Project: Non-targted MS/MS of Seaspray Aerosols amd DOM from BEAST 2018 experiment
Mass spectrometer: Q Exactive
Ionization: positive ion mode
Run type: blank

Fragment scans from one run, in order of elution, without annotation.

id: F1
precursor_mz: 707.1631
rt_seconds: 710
[707.1669, 1000], [664.4527, 53], [608.3879, 80], [581.3649, 78], [552.3260, 63],
[496.2664, 119], [495.2642, 64], [455.2234, 41], [454.2172, 40], [440.2050, 48],
[439.1999, 38], [384.1412, 40], [328.0790, 74], [327.0759, 74]

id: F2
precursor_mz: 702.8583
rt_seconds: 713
[430.9107, 55], [362.9240, 200], [294.9367, 47], [226.9500, 1000], [158.9630, 507],
[90.9760, 355]

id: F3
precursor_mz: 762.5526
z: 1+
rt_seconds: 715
[719.5119, 1000], [593.3711, 266], [579.3578, 146], [467.2326, 107], [453.2156, 174],
[327.0760, 561], [299.0597, 44], [85.1006, 124], [79.9463, 43]

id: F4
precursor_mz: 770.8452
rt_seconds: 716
[729.4823, 109], [430.9095, 109], [362.9243, 240], [294.9378, 52], [226.9500, 1000],
[158.9630, 493], [90.9760, 348]

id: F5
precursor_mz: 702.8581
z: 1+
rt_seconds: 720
[430.9123, 49], [362.9239, 177], [294.9369, 61], [226.9500, 1000], [158.9630, 485],
[90.9760, 371]

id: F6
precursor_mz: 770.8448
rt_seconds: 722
[729.4849, 104], [430.9110, 119], [362.9243, 243], [294.9373, 45], [226.9500, 1000],
[158.9630, 495], [90.9760, 343]

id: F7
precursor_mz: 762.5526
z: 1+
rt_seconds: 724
[719.5118, 1000], [593.3713, 228], [579.3555, 119], [467.2288, 106], [453.2163, 250],
[327.0759, 599], [226.9507, 44], [158.9630, 44], [85.1004, 121], [79.9461, 41]

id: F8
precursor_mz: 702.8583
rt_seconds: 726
[430.9111, 55], [362.9241, 215], [294.9372, 63], [226.9500, 1000], [158.9630, 537],
[90.9761, 397]

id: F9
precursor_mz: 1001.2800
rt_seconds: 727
[361.0227, 320], [360.0262, 298], [359.0258, 421], [357.0655, 443], [356.0680, 462],
[355.0672, 461], [301.0569, 197], [300.0609, 325], [299.0597, 514], [287.0051, 226],
[286.0073, 216], [285.0078, 390], [167.0544, 344], [91.0568, 1000]

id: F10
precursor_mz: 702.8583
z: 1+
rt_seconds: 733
[430.9111, 49], [362.9239, 199], [294.9370, 62], [226.9501, 1000], [158.9630, 503],
[90.9761, 395]

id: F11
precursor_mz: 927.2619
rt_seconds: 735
[361.0237, 345], [360.0272, 340], [359.0256, 465], [357.0655, 460], [356.0691, 454],
[355.0675, 466], [301.0568, 246], [300.0595, 342], [299.0600, 431], [287.0053, 202],
[286.0076, 274], [285.0069, 407], [167.0542, 314], [91.0568, 1000]

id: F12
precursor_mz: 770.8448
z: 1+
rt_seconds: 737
[729.4869, 61], [430.9111, 122], [362.9236, 239], [294.9369, 58], [226.9500, 1000],
[158.9631, 459], [90.9760, 333]

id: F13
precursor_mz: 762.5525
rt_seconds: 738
[719.5115, 1000], [593.3718, 242], [579.3542, 145], [467.2308, 96], [453.2153, 209],
[327.0761, 502], [301.0568, 44], [226.9501, 45], [85.1006, 166], [79.9461, 43]

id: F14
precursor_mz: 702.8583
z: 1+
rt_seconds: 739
[430.9106, 58], [362.9240, 181], [294.9374, 51], [226.9500, 1000], [158.9630, 436],
[90.9760, 342]

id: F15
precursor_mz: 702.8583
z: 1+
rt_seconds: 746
[430.9109, 50], [362.9238, 213], [294.9376, 56], [226.9500, 1000], [158.9630, 475],
[90.9760, 368]

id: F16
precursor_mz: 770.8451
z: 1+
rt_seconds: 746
[729.4871, 71], [430.9110, 103], [362.9237, 214], [294.9369, 53], [226.9500, 1000],
[158.9629, 472], [90.9760, 372]

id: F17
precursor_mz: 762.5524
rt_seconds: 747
[719.5118, 1000], [593.3723, 227], [579.3545, 125], [467.2320, 87], [453.2165, 215],
[327.0760, 505], [301.0573, 80], [299.0612, 58], [226.9510, 55], [85.1008, 94]

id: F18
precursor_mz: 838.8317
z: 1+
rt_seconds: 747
[430.9107, 205], [362.9239, 261], [294.9374, 65], [226.9500, 1000], [158.9631, 410],
[90.9760, 292]

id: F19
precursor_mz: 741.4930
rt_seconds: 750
[741.4935, 1000], [723.8515, 17], [401.9353, 17], [346.0183, 13], [277.2054, 13],
[265.9607, 139], [226.9507, 116], [220.2202, 14], [158.9634, 60], [129.9868, 109],
[90.9761, 71], [81.8764, 13]

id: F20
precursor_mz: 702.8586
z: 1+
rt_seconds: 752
[430.9107, 63], [362.9241, 203], [294.9377, 56], [226.9501, 1000], [158.9631, 532],
[90.9761, 401]

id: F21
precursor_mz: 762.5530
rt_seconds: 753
[719.5117, 1000], [593.3715, 274], [579.3563, 155], [467.2312, 120], [453.2156, 230],
[327.0759, 576], [301.0578, 45], [226.9495, 51], [85.1008, 68], [79.9464, 50]

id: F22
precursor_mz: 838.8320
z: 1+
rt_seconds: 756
[430.9113, 198], [362.9236, 248], [294.9376, 51], [226.9500, 1000], [158.9630, 468],
[90.9761, 278]

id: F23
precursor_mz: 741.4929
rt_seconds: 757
[741.4933, 1000], [401.9360, 32], [362.9248, 17], [265.9609, 137], [226.9498, 108],
[197.9740, 30], [183.1317, 13], [158.9631, 71], [143.9906, 12], [129.9868, 84],
[90.9761, 55]

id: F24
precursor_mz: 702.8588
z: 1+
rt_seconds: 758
[430.9107, 56], [362.9237, 211], [294.9370, 55], [226.9500, 1000], [158.9630, 481],
[90.9760, 382]

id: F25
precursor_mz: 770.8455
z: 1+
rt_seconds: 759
[430.9110, 105], [362.9242, 235], [294.9377, 47], [226.9501, 1000], [158.9630, 457],
[90.9761, 327]

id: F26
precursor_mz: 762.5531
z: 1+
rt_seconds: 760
[719.5118, 1000], [593.3705, 261], [579.3580, 118], [467.2300, 106], [453.2166, 194],
[327.0758, 540], [226.9496, 47], [85.1007, 109], [79.9462, 41]

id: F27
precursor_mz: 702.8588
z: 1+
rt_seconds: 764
[430.9116, 47], [362.9239, 212], [294.9368, 51], [226.9501, 1000], [158.9631, 512],
[90.9761, 384]

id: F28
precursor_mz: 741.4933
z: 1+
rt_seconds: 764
[741.4932, 1000], [401.9363, 27], [395.2324, 13], [265.9607, 148], [226.9499, 126],
[201.0391, 11], [197.9739, 24], [158.9626, 60], [129.9865, 86], [117.0384, 11],
[90.9762, 48]

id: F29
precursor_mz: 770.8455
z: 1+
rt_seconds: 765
[430.9109, 116], [362.9240, 215], [294.9370, 55], [226.9500, 1000], [158.9630, 427],
[90.9760, 315]

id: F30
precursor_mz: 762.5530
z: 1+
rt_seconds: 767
[719.5120, 1000], [593.3722, 221], [579.3577, 114], [467.2314, 115], [453.2162, 184],
[327.0759, 521], [226.9502, 55], [85.1008, 97]

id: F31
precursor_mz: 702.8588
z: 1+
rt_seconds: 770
[430.9094, 47], [362.9237, 190], [294.9368, 61], [226.9500, 1000], [158.9630, 462],
[90.9760, 357]

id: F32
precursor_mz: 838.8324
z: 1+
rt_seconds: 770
[430.9106, 258], [362.9235, 247], [294.9378, 70], [226.9500, 1000], [158.9630, 444],
[90.9760, 269]

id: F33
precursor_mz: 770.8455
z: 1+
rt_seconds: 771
[430.9105, 97], [362.9238, 231], [294.9372, 46], [226.9501, 1000], [158.9631, 486],
[90.9760, 334]

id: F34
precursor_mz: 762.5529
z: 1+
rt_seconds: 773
[719.5117, 1000], [593.3712, 229], [579.3564, 154], [467.2307, 121], [453.2158, 271],
[327.0756, 552], [226.9508, 54], [158.9635, 40], [85.1006, 114]

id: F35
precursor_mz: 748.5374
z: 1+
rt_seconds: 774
[705.4957, 1000], [579.3561, 445], [453.2157, 336], [327.0759, 559], [251.0439, 43],
[85.1007, 129]

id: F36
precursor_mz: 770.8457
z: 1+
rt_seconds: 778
[430.9106, 116], [362.9239, 251], [294.9360, 40], [226.9501, 1000], [158.9631, 473],
[90.9761, 361]

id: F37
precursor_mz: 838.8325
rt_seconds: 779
[430.9109, 240], [362.9244, 271], [294.9373, 55], [226.9501, 1000], [158.9631, 438],
[90.9761, 255]

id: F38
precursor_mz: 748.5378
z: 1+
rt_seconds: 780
[705.4963, 1000], [579.3562, 446], [453.2157, 386], [327.0760, 622], [85.1007, 114]

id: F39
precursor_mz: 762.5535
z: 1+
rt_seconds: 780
[719.5115, 1000], [593.3714, 238], [579.3569, 124], [467.2336, 70], [453.2158, 181],
[327.0758, 484], [226.9509, 79], [158.9638, 44], [85.1008, 86]

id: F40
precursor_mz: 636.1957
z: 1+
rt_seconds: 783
[517.3353, 69], [438.2206, 80], [269.1400, 63], [227.9531, 455], [226.9498, 1000],
[159.9659, 94], [158.9632, 652], [104.9849, 55], [91.9794, 78], [90.9761, 669]

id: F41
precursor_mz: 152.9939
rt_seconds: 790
[152.9939, 88], [140.9744, 100], [135.9691, 156], [129.9780, 303], [117.9586, 250],
[112.0171, 604], [111.9675, 636], [111.0195, 85], [101.0105, 158], [100.0137, 222],
[98.0066, 443], [89.0014, 1000], [88.9518, 153], [88.0037, 163]

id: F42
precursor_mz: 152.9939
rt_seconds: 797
[152.9938, 96], [140.9745, 94], [135.9691, 162], [129.9781, 443], [117.9587, 249],
[112.0171, 526], [111.9675, 967], [101.0105, 183], [100.0136, 245], [98.0066, 502],
[97.0088, 84], [89.0014, 1000], [88.9518, 200], [88.0037, 153]

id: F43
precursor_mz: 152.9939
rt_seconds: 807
[152.9941, 96], [140.9747, 77], [135.9693, 130], [129.9782, 532], [117.9587, 192],
[112.0172, 293], [111.9677, 1000], [106.9622, 72], [101.0105, 125], [100.0138, 188],
[98.0067, 386], [89.0015, 636], [88.9519, 243], [88.0037, 118]
